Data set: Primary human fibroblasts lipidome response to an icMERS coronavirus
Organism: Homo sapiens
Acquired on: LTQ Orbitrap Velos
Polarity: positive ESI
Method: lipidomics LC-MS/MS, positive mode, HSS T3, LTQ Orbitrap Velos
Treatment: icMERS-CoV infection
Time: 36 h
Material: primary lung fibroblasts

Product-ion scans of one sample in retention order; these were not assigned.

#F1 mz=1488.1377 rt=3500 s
#1 [1428.160,0.27]
#2 [912.310,0.52]
#3 [884.767,0.25]
#4 [782.598,1.00]
#5 [777.779,0.22]
#6 [770.827,0.54]
#7 [760.981,0.33]
#8 [719.916,0.29]
#9 [573.636,0.32]
#10 [480.502,0.26]

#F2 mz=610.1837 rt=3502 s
#1 [415.038,0.11]
#2 [400.986,0.15]
#3 [356.071,0.09]
#4 [355.071,1.00]
#5 [299.062,0.17]
#6 [285.010,0.26]
#7 [281.052,0.19]
#8 [239.096,0.12]
#9 [221.085,0.31]
#10 [149.045,0.17]

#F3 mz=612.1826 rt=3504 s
#1 [357.069,0.88]
#2 [356.072,0.81]
#3 [355.071,0.83]
#4 [299.063,0.41]
#5 [287.008,0.56]
#6 [286.011,0.56]
#7 [285.010,1.00]
#8 [281.052,0.48]
#9 [221.085,0.86]
#10 [149.045,0.79]

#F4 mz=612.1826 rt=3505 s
#1 [579.256,0.07]
#2 [373.174,0.05]
#3 [372.168,0.03]
#4 [371.158,0.03]
#5 [357.114,1.00]
#6 [356.207,0.71]
#7 [355.292,0.79]
#8 [283.172,0.03]
#9 [281.168,0.05]
#10 [221.190,0.05]

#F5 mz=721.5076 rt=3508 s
#1 [704.921,0.13]
#2 [703.858,0.17]
#3 [663.823,0.09]
#4 [597.629,0.17]
#5 [580.724,0.56]
#6 [579.708,0.12]
#7 [578.656,0.08]
#8 [451.825,0.07]
#9 [185.130,0.22]
#10 [184.062,1.00]

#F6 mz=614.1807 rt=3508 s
#1 [359.065,0.55]
#2 [358.068,0.54]
#3 [357.068,1.00]
#4 [356.071,0.31]
#5 [355.070,0.21]
#6 [287.007,0.23]
#7 [283.048,0.19]
#8 [223.081,0.23]
#9 [221.084,0.21]
#10 [149.045,0.19]

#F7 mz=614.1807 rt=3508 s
#1 [597.265,0.05]
#2 [581.315,0.09]
#3 [373.236,0.05]
#4 [359.155,0.65]
#5 [358.153,0.57]
#6 [357.154,1.00]
#7 [356.180,0.29]
#8 [355.169,0.21]
#9 [283.119,0.05]
#10 [223.058,0.03]

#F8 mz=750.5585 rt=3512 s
#1 [707.499,0.28]
#2 [609.525,0.11]
#3 [587.537,0.07]
#4 [387.290,0.18]
#5 [361.273,0.10]
#6 [186.079,0.06]
#7 [185.077,0.22]
#8 [184.073,1.00]
#9 [164.008,0.16]
#10 [120.966,0.10]

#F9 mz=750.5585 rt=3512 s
#1 [732.663,0.17]
#2 [707.680,1.00]
#3 [663.598,0.18]
#4 [626.809,0.27]
#5 [625.683,0.32]
#6 [392.277,0.16]
#7 [390.336,0.32]
#8 [387.373,0.20]
#9 [364.349,0.37]
#10 [184.030,0.82]

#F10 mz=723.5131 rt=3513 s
#1 [705.651,0.03]
#2 [665.667,0.02]
#3 [664.605,0.59]
#4 [663.503,0.22]
#5 [608.578,0.05]
#6 [607.316,0.02]
#7 [599.578,1.00]
#8 [577.609,0.10]
#9 [524.666,0.02]
#10 [266.285,0.04]

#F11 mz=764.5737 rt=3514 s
#1 [387.288,0.03]
#2 [264.269,0.11]
#3 [236.238,0.04]
#4 [186.078,0.12]
#5 [185.077,0.14]
#6 [184.073,0.38]
#7 [102.128,1.00]

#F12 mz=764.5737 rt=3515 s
#1 [746.819,0.19]
#2 [665.598,0.15]
#3 [664.695,0.17]
#4 [602.770,0.25]
#5 [584.655,1.00]
#6 [387.329,0.41]
#7 [378.340,0.98]
#8 [186.066,0.40]
#9 [185.000,0.48]
#10 [184.024,0.92]

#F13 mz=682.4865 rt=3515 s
#1 [665.699,1.00]
#2 [665.093,0.28]
#3 [664.272,0.15]
#4 [646.856,0.04]
#5 [584.769,0.11]
#6 [562.673,0.07]
#7 [541.137,0.06]
#8 [520.752,0.07]
#9 [441.437,0.04]
#10 [311.311,0.04]

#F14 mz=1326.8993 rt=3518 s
#1 [664.596,1.00]
#2 [663.593,1.00]
#3 [662.968,0.10]
#4 [608.476,0.34]
#5 [607.485,0.42]
#6 [552.431,0.25]
#7 [551.395,0.40]
#8 [496.363,0.24]
#9 [495.364,0.48]
#10 [439.312,0.14]

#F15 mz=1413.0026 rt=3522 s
#1 [1395.350,0.41]
#2 [1353.611,1.00]
#3 [1210.033,0.47]
#4 [1091.304,0.26]
#5 [1046.915,0.19]
#6 [661.698,0.11]
#7 [551.495,0.21]

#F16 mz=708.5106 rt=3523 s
#1 [664.456,0.10]
#2 [608.395,0.56]
#3 [607.391,0.06]
#4 [552.333,1.00]
#5 [551.329,0.30]
#6 [496.270,0.70]
#7 [495.265,0.36]
#8 [440.206,0.05]
#9 [439.203,0.04]
#10 [184.073,0.06]

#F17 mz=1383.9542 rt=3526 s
#1 [1261.641,0.13]
#2 [1183.822,0.39]
#3 [1182.997,1.00]
#4 [1153.352,0.17]
#5 [1022.004,0.90]
#6 [1020.947,0.08]
#7 [820.516,0.07]
#8 [782.797,0.10]
#9 [723.588,0.22]
#10 [528.077,0.06]

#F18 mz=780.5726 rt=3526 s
#1 [639.575,0.11]
#2 [416.325,0.06]
#3 [394.297,0.07]
#4 [393.297,0.21]
#5 [392.294,0.11]
#6 [389.296,0.73]
#7 [388.293,1.00]
#8 [387.289,0.58]
#9 [295.321,0.07]
#10 [184.073,0.79]

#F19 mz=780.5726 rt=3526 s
#1 [762.716,0.27]
#2 [721.638,0.09]
#3 [639.689,0.48]
#4 [394.372,0.48]
#5 [393.358,1.00]
#6 [392.377,0.73]
#7 [389.358,0.31]
#8 [388.374,0.44]
#9 [387.361,0.27]
#10 [365.379,0.06]

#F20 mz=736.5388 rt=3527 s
#1 [296.322,0.03]
#2 [295.319,0.12]
#3 [294.316,0.12]
#4 [186.078,0.10]
#5 [185.077,0.26]
#6 [184.074,1.00]
#7 [125.000,0.03]

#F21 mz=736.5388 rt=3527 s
#1 [693.638,0.02]
#2 [663.556,0.49]
#3 [607.611,0.06]
#4 [296.349,0.05]
#5 [295.324,0.25]
#6 [294.340,0.26]
#7 [186.024,0.06]
#8 [185.025,0.23]
#9 [184.038,1.00]

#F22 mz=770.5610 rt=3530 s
#1 [629.551,0.21]
#2 [341.305,0.17]
#3 [184.073,1.00]
#4 [125.000,0.03]
#5 [95.085,0.03]

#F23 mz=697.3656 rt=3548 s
#1 [680.398,0.44]
#2 [679.718,0.12]
#3 [340.009,0.26]
#4 [323.288,1.00]
#5 [305.293,0.21]
#6 [209.241,0.02]

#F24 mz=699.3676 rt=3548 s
#1 [682.386,0.92]
#2 [681.577,0.28]
#3 [680.759,0.12]
#4 [341.989,0.22]
#5 [341.121,0.12]
#6 [340.042,0.17]
#7 [325.344,0.62]
#8 [324.341,0.47]
#9 [323.330,1.00]
#10 [209.165,0.04]

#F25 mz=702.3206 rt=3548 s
#1 [684.633,0.17]
#2 [392.361,0.17]
#3 [390.339,0.13]
#4 [364.904,0.03]
#5 [364.298,1.00]
#6 [339.340,0.27]
#7 [313.388,0.03]
#8 [311.288,0.03]

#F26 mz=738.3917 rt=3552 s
#1 [695.498,0.34]
#2 [614.520,0.14]
#3 [441.238,0.16]
#4 [361.274,0.21]
#5 [186.078,0.37]
#6 [185.077,0.41]
#7 [184.074,1.00]
#8 [164.009,0.33]
#9 [146.982,0.32]
#10 [120.966,0.25]

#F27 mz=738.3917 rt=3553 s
#1 [720.703,0.15]
#2 [695.649,1.00]
#3 [679.718,0.20]
#4 [614.730,0.56]
#5 [613.642,0.34]
#6 [400.364,0.11]
#7 [378.331,0.61]
#8 [361.250,0.15]
#9 [185.051,0.09]
#10 [184.057,0.18]

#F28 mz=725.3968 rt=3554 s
#1 [707.762,0.12]
#2 [682.678,0.22]
#3 [681.621,0.46]
#4 [666.727,0.32]
#5 [627.668,1.00]
#6 [605.671,0.17]
#7 [601.625,0.18]
#8 [600.672,0.55]
#9 [365.354,0.20]
#10 [364.353,0.33]

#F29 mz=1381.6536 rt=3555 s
#1 [1363.068,0.13]
#2 [1178.878,0.16]
#3 [1177.929,0.80]
#4 [1016.926,0.45]
#5 [1015.809,1.00]
#6 [1014.943,0.51]
#7 [795.391,0.09]
#8 [783.671,0.11]
#9 [731.528,0.09]
#10 [715.770,0.13]

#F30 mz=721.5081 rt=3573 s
#1 [580.538,0.07]
#2 [371.047,0.64]
#3 [186.078,0.09]
#4 [185.077,0.21]
#5 [184.073,1.00]
#6 [125.000,0.02]
#7 [95.085,0.02]

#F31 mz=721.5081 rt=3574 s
#1 [703.823,0.03]
#2 [597.722,0.02]
#3 [580.684,0.62]
#4 [579.685,0.09]
#5 [480.467,0.03]
#6 [479.587,0.03]
#7 [371.125,1.00]
#8 [186.042,0.06]
#9 [185.011,0.12]
#10 [184.028,0.77]

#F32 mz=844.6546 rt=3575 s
#1 [801.716,0.03]
#2 [786.852,0.11]
#3 [785.705,0.22]
#4 [784.797,0.05]
#5 [721.707,0.03]
#6 [703.779,0.03]
#7 [661.726,0.02]
#8 [659.723,1.00]
#9 [658.733,0.02]
#10 [184.011,0.09]

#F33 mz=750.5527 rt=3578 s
#1 [707.496,0.04]
#2 [626.520,0.03]
#3 [186.078,0.10]
#4 [185.077,0.25]
#5 [184.074,1.00]
#6 [164.009,0.02]
#7 [146.982,0.04]

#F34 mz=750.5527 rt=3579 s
#1 [707.692,0.20]
#2 [626.649,0.25]
#3 [609.679,1.00]
#4 [608.709,0.23]
#5 [607.691,0.40]
#6 [390.310,0.26]
#7 [387.403,0.11]
#8 [364.282,0.22]
#9 [185.001,0.24]
#10 [183.997,0.88]

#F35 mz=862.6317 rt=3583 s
#1 [844.454,0.04]
#2 [803.715,0.27]
#3 [802.701,0.12]
#4 [780.863,0.02]
#5 [775.647,0.05]
#6 [745.822,0.03]
#7 [679.742,0.07]
#8 [678.761,0.02]
#9 [677.703,0.05]
#10 [184.008,1.00]

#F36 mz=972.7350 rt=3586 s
#1 [954.806,1.00]
#2 [810.753,0.04]
#3 [792.772,0.04]
#4 [648.625,0.07]
#5 [630.702,0.65]
#6 [612.726,0.03]

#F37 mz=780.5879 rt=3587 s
#1 [639.572,1.00]
#2 [597.483,0.10]
#3 [393.296,0.20]
#4 [392.292,0.14]
#5 [391.321,0.46]
#6 [389.297,0.70]
#7 [388.293,1.00]
#8 [387.290,0.52]
#9 [264.269,0.12]
#10 [184.074,0.46]

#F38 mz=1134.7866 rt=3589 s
#1 [1116.931,0.56]
#2 [973.974,0.11]
#3 [972.979,0.40]
#4 [971.981,1.00]
#5 [970.965,0.11]
#6 [954.975,0.10]
#7 [792.912,0.07]
#8 [648.659,0.05]
#9 [630.742,0.36]
#10 [612.732,0.06]

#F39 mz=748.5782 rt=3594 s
#1 [608.266,0.02]
#2 [607.664,1.00]
#3 [606.792,0.24]
#4 [605.658,0.09]
#5 [184.016,0.36]

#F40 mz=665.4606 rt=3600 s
#1 [609.398,1.00]
#2 [608.394,0.25]
#3 [553.335,0.75]
#4 [552.332,0.38]
#5 [551.327,0.04]
#6 [497.271,0.05]
#7 [496.266,0.04]

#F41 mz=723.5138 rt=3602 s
#1 [599.554,0.04]
#2 [599.499,0.05]
#3 [598.553,0.05]
#4 [577.518,0.05]
#5 [186.078,0.17]
#6 [185.077,0.30]
#7 [184.074,1.00]
#8 [146.982,0.17]
#9 [125.000,0.03]

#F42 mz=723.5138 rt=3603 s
#1 [706.529,0.08]
#2 [705.823,0.07]
#3 [665.694,0.03]
#4 [664.533,0.09]
#5 [599.634,0.80]
#6 [598.689,0.23]
#7 [577.589,0.05]
#8 [185.973,0.14]
#9 [185.009,0.38]
#10 [184.008,1.00]

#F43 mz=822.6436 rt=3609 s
#1 [763.626,0.30]
#2 [681.685,1.00]
#3 [639.636,0.08]
#4 [185.034,0.02]
#5 [184.022,0.34]

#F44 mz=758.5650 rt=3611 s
#1 [740.797,0.03]
#2 [699.666,0.10]
#3 [698.607,0.06]
#4 [660.626,0.03]
#5 [634.638,0.03]
#6 [633.792,0.02]
#7 [617.691,0.19]
#8 [184.007,1.00]

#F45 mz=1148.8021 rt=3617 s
#1 [1131.022,0.63]
#2 [1013.163,0.22]
#3 [987.073,1.00]
#4 [986.116,0.53]
#5 [984.714,0.31]
#6 [952.079,0.21]
#7 [867.773,0.19]
#8 [847.089,0.15]
#9 [782.682,0.34]
#10 [523.214,0.31]

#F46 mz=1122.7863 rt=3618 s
#1 [1104.874,1.00]
#2 [960.871,0.16]
#3 [942.937,0.21]
#4 [798.836,0.03]
#5 [780.943,0.06]
#6 [768.787,0.02]
#7 [636.714,0.16]
#8 [618.709,0.91]
#9 [600.759,0.04]
#10 [264.227,0.05]

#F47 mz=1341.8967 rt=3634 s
#1 [1324.053,1.00]
#2 [1323.398,0.12]
#3 [1298.284,0.12]
#4 [1266.172,0.11]
#5 [1138.803,0.14]
#6 [1121.027,0.30]
#7 [973.600,0.17]
#8 [957.965,0.23]
#9 [796.843,0.11]
#10 [633.661,0.24]

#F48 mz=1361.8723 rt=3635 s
#1 [1160.004,0.20]
#2 [1159.019,0.68]
#3 [997.943,0.24]
#4 [996.972,1.00]
#5 [730.412,0.04]

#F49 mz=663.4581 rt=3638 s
#1 [663.454,0.03]
#2 [607.391,0.19]
#3 [551.329,0.62]
#4 [495.266,1.00]
#5 [439.203,0.17]

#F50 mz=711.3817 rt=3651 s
#1 [694.157,0.65]
#2 [692.868,0.11]
#3 [666.504,0.09]
#4 [587.693,0.26]
#5 [586.660,0.79]
#6 [565.703,0.25]
#7 [564.630,0.89]
#8 [563.727,0.08]
#9 [340.021,0.32]
#10 [337.420,1.00]

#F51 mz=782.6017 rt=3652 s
#1 [764.730,0.23]
#2 [723.640,0.72]
#3 [641.712,0.16]
#4 [599.629,0.15]
#5 [394.341,0.42]
#6 [393.365,1.00]
#7 [392.394,0.79]
#8 [391.399,0.25]
#9 [390.389,0.45]
#10 [389.395,0.28]

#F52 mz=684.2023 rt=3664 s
#1 [429.089,0.46]
#2 [359.029,1.00]
#3 [355.070,0.77]
#4 [341.018,0.95]
#5 [285.010,0.23]
#6 [281.051,0.18]
#7 [239.095,0.19]
#8 [225.043,0.34]
#9 [221.085,0.48]
#10 [149.045,0.33]

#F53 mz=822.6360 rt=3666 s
#1 [763.719,0.15]
#2 [762.803,0.03]
#3 [681.685,0.12]
#4 [639.668,0.05]
#5 [184.827,0.03]
#6 [184.033,1.00]

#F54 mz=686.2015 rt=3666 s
#1 [431.088,1.00]
#2 [430.090,0.42]
#3 [429.089,0.52]
#4 [361.027,0.66]
#5 [359.029,0.64]
#6 [357.068,0.71]
#7 [355.071,0.70]
#8 [343.016,0.59]
#9 [341.018,0.63]
#10 [221.085,0.52]

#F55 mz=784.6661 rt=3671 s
#1 [725.508,0.24]
#2 [601.517,0.30]
#3 [579.534,0.16]
#4 [264.269,0.07]
#5 [184.073,1.00]
#6 [146.982,0.32]

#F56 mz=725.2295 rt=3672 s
#1 [666.477,0.08]
#2 [601.512,0.11]
#3 [579.535,0.33]
#4 [542.492,0.18]
#5 [361.274,0.10]
#6 [186.078,0.37]
#7 [185.077,0.26]
#8 [184.073,0.63]
#9 [146.982,1.00]
#10 [95.085,0.07]

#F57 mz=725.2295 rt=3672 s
#1 [707.793,0.12]
#2 [706.687,0.06]
#3 [666.631,0.28]
#4 [627.680,0.09]
#5 [601.650,1.00]
#6 [600.666,0.19]
#7 [579.676,0.15]
#8 [365.371,0.09]
#9 [364.334,0.35]
#10 [361.372,0.07]

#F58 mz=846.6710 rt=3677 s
#1 [828.756,0.09]
#2 [803.677,0.09]
#3 [788.689,0.45]
#4 [787.645,0.61]
#5 [786.688,0.07]
#6 [723.636,0.07]
#7 [705.648,0.09]
#8 [661.700,1.00]
#9 [660.837,0.05]
#10 [183.999,0.13]

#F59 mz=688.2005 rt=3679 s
#1 [671.636,0.53]
#2 [670.890,0.16]
#3 [669.843,0.22]
#4 [653.669,0.18]
#5 [433.105,0.98]
#6 [432.147,0.72]
#7 [431.137,1.00]
#8 [430.237,0.25]
#9 [358.113,0.16]
#10 [357.183,0.24]

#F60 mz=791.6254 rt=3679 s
#1 [264.269,0.03]
#2 [186.078,0.16]
#3 [185.077,0.28]
#4 [184.074,1.00]
#5 [125.000,0.02]
